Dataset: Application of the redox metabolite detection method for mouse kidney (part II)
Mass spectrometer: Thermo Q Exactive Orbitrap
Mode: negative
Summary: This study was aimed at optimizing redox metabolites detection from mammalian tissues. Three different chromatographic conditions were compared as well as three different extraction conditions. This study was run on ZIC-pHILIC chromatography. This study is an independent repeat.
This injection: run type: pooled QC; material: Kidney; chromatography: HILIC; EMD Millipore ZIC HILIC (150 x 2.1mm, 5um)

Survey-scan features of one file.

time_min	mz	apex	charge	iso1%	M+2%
11.67	265.020	3.3e5	-	-	-
11.68	166.975	9.1e5	-	-	-
11.68	210.972	8.9e5	-	-	-
11.68	200.965	5.9e5	-	-	-
11.68	96.960	3.8e5	-	-	-
11.68	270.939	3.5e5	-	-	-
11.68	110.970	3.1e5	-	-	-
11.68	89.991	1.8e5	-	-	-
11.68	321.131	1.8e5	-	-	-
11.68	198.986	1.5e5	-	-	-
11.68	150.963	1.4e5	-	-	-
11.68	186.965	1.3e5	-	-	-
11.68	220.940	1.1e5	-	-	-
11.68	290.947	1.0e5	-	-	-
11.68	132.995	8.4e4	-	-	-
11.68	144.946	8.3e4	-	-	-
11.68	348.917	7.6e4	-	-	-
11.72	287.953	3.4e5	-	-	-
11.72	209.976	2.6e5	-	-	-
11.72	289.949	1.5e5	1	17	-
11.72	198.954	9.8e4	-	-	-
11.72	228.921	9.0e4	-	-	-
11.74	366.928	1.4e5	-	-	-
11.76	588.076	2.9e5	1	17	4
11.76	208.937	1.3e5	-	-	-
11.76	116.983	1.3e5	-	-	-
11.76	239.060	9.5e4	-	-	-
11.76	269.943	8.0e4	-	-	-
11.78	312.008	1.4e5	-	-	-
11.79	106.996	8.3e5	-	-	-
11.79	204.999	4.6e5	-	-	-
11.79	216.981	2.2e5	-	-	-
11.79	247.057	1.4e5	-	-	-
11.79	276.018	9.7e4	1	29	-
11.79	336.058	8.8e4	-	-	-
11.81	667.067	1.4e5	-	-	-
11.81	364.053	9.6e4	-	-	-
11.83	313.004	6.5e5	1	6	-
11.83	351.057	5.0e5	1	10	-
11.83	168.964	3.3e5	-	-	-
11.83	633.130	3.1e5	1	19	10
11.83	390.982	2.5e5	-	-	-
11.83	138.971	2.5e5	-	-	-
11.83	306.066	1.6e5	-	-	-
11.83	665.217	1.5e5	1	39	-
11.83	219.015	1.3e5	-	-	-
11.83	293.534	8.2e4	-	-	-
11.85	273.002	4.8e5	1	11	-
11.86	154.015	3.9e5	-	-	-
11.86	186.004	3.4e5	-	-	-
11.86	272.992	3.0e5	-	-	-
11.86	197.976	2.8e5	-	-	-
11.86	709.116	2.7e5	1	21	-
11.86	370.970	2.1e5	-	-	-
11.86	304.982	1.9e5	-	-	-
11.86	339.027	1.6e5	-	-	-
11.86	275.017	1.5e5	-	-	-
11.86	303.998	1.3e5	-	-	-
11.86	731.098	1.3e5	-	-	-
11.86	373.986	1.1e5	-	-	-
11.86	391.033	1.1e5	-	-	-
11.86	152.918	9.6e4	-	-	-
11.86	333.029	8.8e4	-	-	-
11.86	282.953	8.3e4	-	-	-
11.86	119.050	8.0e4	-	-	-
11.88	285.988	1.2e5	-	-	-
11.90	216.909	9.3e5	-	-	-
11.90	174.937	4.6e5	-	-	-
11.90	98.956	2.8e5	-	-	-
11.90	288.987	2.5e5	-	-	-
11.90	216.015	2.3e5	-	-	-
11.90	194.937	2.0e5	-	-	-
11.90	252.915	2.0e5	-	-	-
11.90	270.926	1.5e5	-	-	-
11.90	124.017	1.3e5	-	-	-
11.90	218.944	1.3e5	-	-	-
11.90	463.004	1.2e5	-	-	-
11.90	336.859	1.1e5	-	-	-
11.90	238.892	1.0e5	-	-	-
11.90	381.049	9.5e4	1	26	-
11.90	388.976	9.4e4	-	-	-
11.90	669.062	8.4e4	-	-	-
11.92	365.037	2.8e5	1	13	-
11.94	143.108	9.2e5	-	-	-
11.94	118.942	7.5e5	-	-	-
11.94	158.935	2.3e5	-	-	-
11.94	194.906	1.5e5	-	-	-
11.94	143.071	1.5e5	-	-	-
11.94	153.991	1.1e5	-	-	-
11.94	163.062	1.1e5	-	-	-
11.94	118.041	9.8e4	-	-	-
11.94	182.964	9.0e4	-	-	-
11.94	232.884	8.8e4	-	-	-
11.94	361.009	8.7e4	-	-	-
11.94	238.901	8.5e4	-	-	-
11.97	197.976	8.9e5	-	-	-
11.97	442.017	6.8e5	1	14	-
11.97	111.009	6.1e5	-	-	-
11.97	294.993	3.0e5	-	-	-
11.97	216.919	2.3e5	-	-	-
11.97	372.971	2.3e5	-	-	-
11.97	317.936	2.1e5	-	-	-
11.97	153.992	1.6e5	-	-	-
11.97	169.087	9.9e4	-	-	-
11.97	142.015	9.8e4	-	-	-
11.97	154.996	9.3e4	-	-	-
11.97	576.106	8.0e4	-	-	-
11.99	394.965	2.4e5	-	-	-
12.01	91.022	8.0e5	-	-	-
12.01	276.558	2.2e5	-	-	-
12.01	171.066	1.0e5	-	-	-
12.01	224.906	9.9e4	-	-	-
12.01	228.205	8.5e4	-	-	-
12.01	325.082	8.0e4	-	-	-
12.03	554.125	4.3e5	1	39	4
12.05	288.918	2.7e5	1	24	-
12.05	153.992	2.4e5	-	-	-
12.05	302.065	1.1e5	-	-	-
12.05	228.932	9.8e4	-	-	-
12.05	339.037	8.5e4	-	-	-
12.05	221.964	8.4e4	-	-	-
12.08	338.989	7.6e5	-	-	-
12.08	153.992	3.0e5	-	-	-
12.08	360.971	1.1e5	-	-	-
12.08	357.083	8.2e4	-	-	-
12.12	458.903	8.2e5	1	17	56
12.12	100.986	8.0e5	-	-	-
12.12	259.961	4.6e5	-	-	-
12.12	297.912	3.6e5	-	-	-
12.12	125.995	2.1e5	-	-	-
12.12	166.054	1.9e5	-	-	-
12.12	198.008	1.8e5	-	-	-
12.12	200.994	1.7e5	-	-	-
12.12	359.909	1.2e5	-	-	-
12.12	220.972	1.1e5	-	-	-
12.12	222.915	9.8e4	-	-	-
12.12	239.060	9.7e4	-	-	-
12.12	258.921	9.6e4	-	-	-
12.12	307.151	8.2e4	-	-	-
12.12	462.927	8.1e4	-	-	-
12.12	301.531	8.1e4	-	-	-
12.12	255.075	7.8e4	-	-	-
12.15	84.009	7.7e5	-	-	-
12.15	98.490	7.5e5	-	-	-
12.15	151.994	7.4e5	-	-	-
12.15	121.030	6.0e5	-	-	-
12.15	107.991	5.3e5	-	-	-
12.15	418.963	3.5e5	1	5	2
12.15	135.986	3.1e5	-	-	-
12.15	235.170	1.8e5	-	-	-
12.15	281.969	1.8e5	-	-	-
12.15	293.937	1.5e5	-	-	-
12.15	107.050	1.2e5	-	-	-
12.15	167.989	1.1e5	-	-	-
12.15	223.028	9.3e4	-	-	-
12.15	224.083	8.0e4	-	-	-
12.15	247.010	7.6e4	-	-	-
12.17	604.071	2.3e5	-	-	-
12.17	318.512	1.6e5	-	-	-
12.19	110.991	8.0e5	-	-	-
12.19	115.076	5.8e5	-	-	-
12.19	136.994	4.1e5	-	-	-
12.19	154.985	3.7e5	-	-	-
12.19	197.965	2.2e5	-	-	-
12.19	169.992	2.1e5	-	-	-
12.19	198.061	1.9e5	-	-	-
12.19	638.033	1.6e5	1	11	-
12.19	369.000	1.4e5	-	-	-
12.19	131.035	1.2e5	-	-	-
12.19	235.943	1.2e5	-	-	-
12.19	277.959	1.1e5	-	-	-
12.19	124.987	1.0e5	-	-	-
12.19	361.910	9.0e4	-	-	-
12.19	365.926	8.2e4	-	-	-
12.23	230.530	5.7e5	1	1	-
12.23	198.001	5.6e5	-	-	-
12.23	124.994	4.3e5	-	-	-
12.23	317.946	2.4e5	-	-	-
12.23	94.993	2.0e5	-	-	-
12.23	253.944	1.7e5	-	-	-
12.23	197.913	1.6e5	-	-	-
12.23	123.994	1.5e5	-	-	-
12.23	339.928	1.4e5	-	-	-
12.23	283.264	1.3e5	-	-	-
12.23	109.007	9.3e4	-	-	-
12.23	440.945	8.3e4	1	10	-
12.26	462.067	4.2e5	1	23	-
12.26	198.003	3.6e5	-	-	-
12.26	325.933	2.2e5	-	-	-
12.26	184.986	1.1e5	-	-	-
12.26	152.927	1.0e5	-	-	-
12.26	275.935	1.0e5	-	-	-
12.30	286.919	6.2e5	1	12	-
12.30	640.143	1.3e5	1	22	-
12.30	138.020	1.1e5	-	-	-
12.30	182.964	9.7e4	-	-	-
12.30	413.205	9.0e4	-	-	-
12.33	90.971	4.9e5	-	-	-
12.33	205.160	1.1e5	-	-	-
12.37	404.132	1.6e5	1	10	-
12.37	157.087	1.3e5	-	-	-
12.37	163.062	9.6e4	-	-	-
12.41	264.952	2.4e5	-	-	-
12.41	740.191	2.0e5	-	-	-
12.41	427.184	1.3e5	-	-	-
12.41	103.999	8.8e4	-	-	-
12.41	216.929	7.7e4	-	-	-
12.44	625.189	2.8e5	1	25	8
12.44	174.947	1.3e5	-	-	-
12.44	369.591	1.2e5	-	-	-
12.44	192.920	1.0e5	-	-	-
12.44	118.952	1.0e5	-	-	-
12.48	158.944	1.7e5	-	-	-
12.48	161.009	1.2e5	-	-	-
12.52	147.030	4.7e5	1	7	-
12.52	96.978	1.8e5	-	-	-
12.55	116.983	3.9e5	-	-	-
12.55	78.959	1.5e5	-	-	-
12.59	229.959	2.8e5	1	7	-
12.59	154.015	1.1e5	-	-	-
12.59	304.061	7.6e4	-	-	-
12.63	198.004	8.2e5	1	9	-
12.66	216.015	5.6e5	1	9	-
12.70	116.929	4.8e5	-	-	-
12.70	172.025	1.0e5	-	-	-
12.73	173.009	9.3e5	-	-	-
12.73	100.986	7.1e5	-	-	-
12.73	116.983	6.1e5	-	-	-
12.73	85.030	3.6e5	-	-	-
12.73	313.004	1.1e5	-	-	-
12.73	125.024	7.9e4	-	-	-
12.73	720.971	7.5e4	-	-	-
12.75	622.994	3.2e5	1	21	-
12.75	402.996	2.5e5	1	12	-
12.75	261.007	1.4e5	-	-	-
12.77	601.010	7.5e5	1	16	5
12.77	289.010	4.2e5	1	6	-
12.77	323.029	1.5e5	1	10	-
12.77	341.060	1.4e5	-	-	-
12.77	361.042	1.3e5	-	-	-
12.77	394.966	1.3e5	-	-	-
12.77	644.976	1.2e5	1	23	-
12.77	612.002	9.8e4	-	-	-
12.77	321.984	8.2e4	-	-	-
12.77	616.978	8.0e4	1	34	-
12.79	386.034	7.6e4	-	-	-
12.81	638.962	7.7e4	-	-	-
12.84	240.871	2.6e5	-	-	-
12.84	347.026	2.0e5	1	17	-
12.84	113.024	1.5e5	-	-	-
12.84	238.870	1.5e5	-	-	-
12.84	237.871	1.5e5	-	-	-
12.84	234.872	1.3e5	-	-	-
12.84	163.025	1.3e5	-	-	-
12.84	242.873	1.0e5	-	-	-
12.84	239.872	9.4e4	-	-	-
12.84	236.870	7.8e4	-	-	-
12.86	349.042	1.9e5	-	-	-
12.92	189.004	6.2e5	1	8	-
12.92	231.992	1.2e5	-	-	-
12.95	84.009	6.6e5	-	-	-
12.95	279.233	2.9e5	-	-	-
12.95	131.083	1.4e5	-	-	-
12.95	394.965	8.3e4	-	-	-
12.99	116.929	7.4e5	-	-	-
12.99	90.971	5.3e5	-	-	-
12.99	188.020	9.0e4	-	-	-
13.03	100.986	8.1e5	-	-	-
13.03	115.076	4.5e5	-	-	-
13.06	394.966	5.4e5	-	-	-
13.06	124.007	1.6e5	-	-	-
13.10	122.968	4.0e5	-	-	-
13.10	258.891	7.6e4	-	-	-
13.14	145.014	2.8e5	-	-	-
13.17	224.916	1.6e5	-	-	-
13.24	127.999	9.4e4	-	-	-
13.28	127.004	1.0e5	-	-	-
13.32	90.971	5.0e5	-	-	-
13.32	122.968	4.7e5	-	-	-
13.32	394.966	1.7e5	-	-	-
13.35	143.108	7.5e5	-	-	-
13.35	140.978	2.7e5	-	-	-
13.35	173.958	2.2e5	-	-	-
13.35	96.977	1.7e5	-	-	-
13.35	78.959	1.0e5	-	-	-
13.39	232.925	2.1e5	-	-	-
13.43	94.993	2.0e5	-	-	-
13.46	90.971	5.3e5	-	-	-
13.50	264.908	7.7e4	-	-	-
13.54	394.966	3.1e5	1	16	-
13.57	100.986	7.4e5	-	-	-
13.57	265.148	7.7e4	-	-	-
13.61	94.993	2.4e5	-	-	-
13.65	323.146	4.6e5	1	14	1
13.68	345.128	9.7e4	1	26	-
13.72	122.968	4.8e5	-	-	-
13.79	90.971	5.1e5	-	-	-
13.83	100.986	7.9e5	-	-	-
13.83	154.947	3.1e5	-	-	-
13.83	213.982	1.5e5	-	-	-
13.83	347.026	8.1e4	-	-	-
13.90	96.977	1.8e5	-	-	-
13.94	76.970	3.6e5	-	-	-
13.96	394.966	4.3e5	1	15	-
13.97	95.980	2.8e5	-	-	-
13.97	174.955	1.3e5	-	-	-
13.97	276.932	8.0e4	-	-	-
14.01	84.009	5.6e5	-	-	-
14.06	313.186	1.3e5	1	6	-
14.06	185.091	1.3e5	-	-	-
14.13	96.970	8.4e5	-	-	-
14.13	143.108	8.0e5	-	-	-
14.13	90.971	5.8e5	-	-	-
14.13	117.929	5.5e5	-	-	-
14.13	241.059	5.4e5	1	7	-
14.13	153.997	5.1e5	-	-	-
14.13	274.950	3.4e5	-	-	-
14.13	346.056	3.3e5	-	-	-
14.13	318.096	3.2e5	-	-	-
14.13	115.004	3.1e5	-	-	-
14.13	133.014	2.5e5	-	-	-
14.13	146.046	2.4e5	-	-	-
14.13	362.051	2.1e5	-	-	-
14.13	237.124	1.7e5	1	11	-
14.13	140.012	1.6e5	-	-	-
14.13	96.960	1.4e5	-	-	-
14.13	78.959	1.3e5	-	-	-
14.13	88.988	1.1e5	-	-	-
14.13	132.030	1.1e5	-	-	-
14.13	134.047	1.0e5	-	-	-
14.13	174.017	8.6e4	-	-	-
14.13	397.965	7.7e4	-	-	-
14.18	258.921	1.5e5	-	-	-
14.18	298.914	1.1e5	-	-	-
14.23	138.942	1.2e5	-	-	-
14.26	90.971	6.4e5	-	-	-
14.26	122.968	5.4e5	-	-	-
14.26	293.176	3.6e5	1	21	-
14.26	124.007	3.3e5	-	-	-
14.26	274.950	2.3e5	-	-	-
14.26	116.960	2.2e5	-	-	-
14.26	133.014	1.6e5	-	-	-
14.26	153.997	1.5e5	-	-	-
14.26	346.056	1.3e5	-	-	-
14.26	146.046	1.0e5	-	-	-
14.28	166.054	1.6e5	-	-	-
14.31	115.076	5.4e5	-	-	-
14.33	273.883	2.5e5	-	-	-
14.33	213.999	1.0e5	-	-	-
14.33	320.896	8.0e4	-	-	-
14.36	84.009	7.0e5	-	-	-
14.36	99.926	9.5e4	-	-	-
14.38	143.916	1.6e5	-	-	-
14.38	178.903	1.6e5	-	-	-
14.43	394.966	1.2e5	-	-	-
14.46	89.024	3.7e5	-	-	-
14.51	216.854	8.7e4	-	-	-
14.53	143.108	7.7e5	-	-	-
14.53	274.881	1.0e5	-	-	-
14.55	394.966	2.6e5	-	-	-
14.56	114.934	5.2e5	-	-	-
14.56	237.871	1.0e5	-	-	-
14.58	118.927	3.2e5	-	-	-
14.63	96.977	1.8e5	-	-	-
14.66	84.009	6.3e5	-	-	-
14.66	192.911	4.3e5	-	-	-
14.66	316.890	1.9e5	-	-	-
14.66	411.964	1.4e5	-	-	-
14.66	279.069	8.2e4	-	-	-
14.68	122.968	5.1e5	-	-	-
14.68	178.060	8.6e4	-	-	-
14.71	394.965	4.9e5	-	-	-
14.71	290.945	2.1e5	1	9	-
14.71	153.997	1.2e5	-	-	-
14.71	213.982	1.2e5	-	-	-
14.71	274.950	9.2e4	-	-	-
14.71	346.056	8.5e4	-	-	-
14.71	88.988	8.2e4	-	-	-
14.73	143.108	7.8e5	-	-	-
14.73	131.083	2.6e5	-	-	-
14.73	301.051	1.5e5	-	-	-
14.73	293.063	7.6e4	-	-	-
14.76	100.986	7.9e5	-	-	-
14.76	410.960	7.7e5	-	-	-
14.76	235.079	2.6e5	-	-	-
14.76	238.870	1.0e5	-	-	-
14.78	229.062	8.4e4	-	-	-
14.81	195.086	4.9e5	-	-	-
14.81	183.113	2.6e5	-	-	-
14.81	234.872	8.9e4	-	-	-
14.86	198.954	1.6e5	-	-	-
14.86	154.947	1.5e5	-	-	-
14.88	196.903	2.8e5	-	-	-
14.91	94.993	3.4e5	-	-	-
14.91	368.872	7.5e4	-	-	-
14.98	143.108	7.4e5	-	-	-
14.98	350.861	1.3e5	-	-	-
14.98	99.926	8.7e4	-	-	-
15.01	129.019	3.0e5	-	-	-
15.01	105.936	1.3e5	-	-	-
